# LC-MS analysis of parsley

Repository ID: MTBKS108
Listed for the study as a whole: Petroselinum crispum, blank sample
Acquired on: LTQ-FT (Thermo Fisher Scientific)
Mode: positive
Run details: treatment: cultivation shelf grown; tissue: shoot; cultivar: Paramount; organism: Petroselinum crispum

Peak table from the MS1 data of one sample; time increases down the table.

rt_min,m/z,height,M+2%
11.57,519.2123,1.8e5,-
11.57,846.6301,1.7e5,-
11.57,967.4227,1.6e5,-
11.57,614.7414,1.6e5,-
11.57,882.5739,1.6e5,-
11.57,848.6281,1.5e5,-
11.60,542.7313,1.6e6,48
11.60,290.8472,1.4e6,22
11.60,458.7700,1.3e6,-
11.60,626.6926,1.3e6,55
11.60,710.6545,9.9e5,67
11.60,794.6160,7.9e5,84
11.60,878.5774,5.8e5,105
11.60,460.7681,5.5e5,-
11.60,1046.5016,2.6e5,91
11.60,614.3395,2.2e5,-
11.60,552.9057,2.0e5,-
11.60,691.1299,2.0e5,-
11.60,798.6119,1.9e5,-
11.60,714.6506,1.8e5,-
11.60,516.9726,1.6e5,-
11.60,668.6727,1.5e5,-
11.60,561.1956,1.5e5,-
11.70,614.3670,1.6e5,-
11.70,642.7957,1.6e5,-
11.72,390.9109,1.6e5,-
11.77,407.0132,1.9e5,-
11.80,381.0793,2.6e5,-
11.85,293.1455,1.8e5,-
12.00,652.2288,5.3e5,-
12.00,490.1763,2.9e5,-
12.17,183.0856,1.7e5,-
12.30,365.1650,4.9e5,-
12.30,183.0857,2.6e5,-
12.33,492.1919,3.2e5,-
12.33,183.0863,2.8e5,-
12.36,383.0947,5.0e5,7
12.36,727.2267,1.7e5,-
12.39,543.1317,1.0e6,7
12.39,652.2289,4.3e5,4
12.39,887.2635,3.5e5,8
12.39,725.2110,1.7e5,-
12.42,525.2022,4.4e5,5
12.42,687.2550,3.1e5,-
12.42,685.2394,2.9e5,6
12.42,1047.3017,2.3e5,15
12.42,345.1390,2.2e5,-
12.42,885.2474,1.7e5,-
12.45,325.1127,2.8e5,-
12.84,432.2074,3.6e5,-
12.87,847.2930,1.5e5,14
12.87,1369.4719,1.5e5,-
12.91,685.2396,4.0e5,9
12.91,505.1760,3.0e5,-
12.91,343.1233,3.0e5,-
12.91,286.0920,1.6e5,-
12.94,325.1127,1.8e6,-
12.94,487.1656,3.5e5,-
12.94,667.2288,2.2e5,10
12.97,381.0790,1.8e6,7
12.97,649.2182,6.1e5,6
12.97,1027.3557,2.8e5,14
13.00,360.1498,3.8e5,-
13.05,458.1867,4.0e5,-
13.12,705.1846,2.2e5,7
13.22,1065.3125,4.7e5,16
13.22,702.2659,3.0e5,-
13.22,1407.4285,1.7e5,28
13.22,1044.3828,1.7e5,16
13.25,723.1950,1.0e6,6
13.66,263.0163,4.0e5,7
13.82,249.0371,2.1e5,-
13.84,543.1319,3.7e5,-
13.88,337.0892,1.6e5,-
13.88,645.1639,1.4e5,-
13.91,664.1161,4.2e5,-
13.91,621.1870,3.7e5,-
13.91,607.2079,3.2e5,-
13.91,348.0702,3.1e5,-
13.91,659.1429,2.2e5,-
13.93,606.2170,2.4e5,-
13.93,332.1338,2.0e5,-
13.93,517.7177,1.5e5,-
13.93,614.3283,1.5e5,-
13.93,914.2923,1.5e5,-
13.96,308.0907,4.8e6,3
13.96,604.2015,3.3e5,8
13.96,928.2704,3.3e5,-
13.96,646.1757,2.7e5,-
13.96,576.2066,2.0e5,-
13.96,952.2710,1.7e5,-
13.96,614.3397,1.6e5,-
13.96,562.9523,1.5e5,-
13.99,692.2171,4.7e5,-
13.99,678.2383,3.3e5,-
14.02,650.2067,1.5e5,-
14.12,409.1104,1.8e5,-
14.23,613.1373,2.0e5,8
14.26,242.9901,2.2e5,9
14.26,447.0168,1.6e5,7
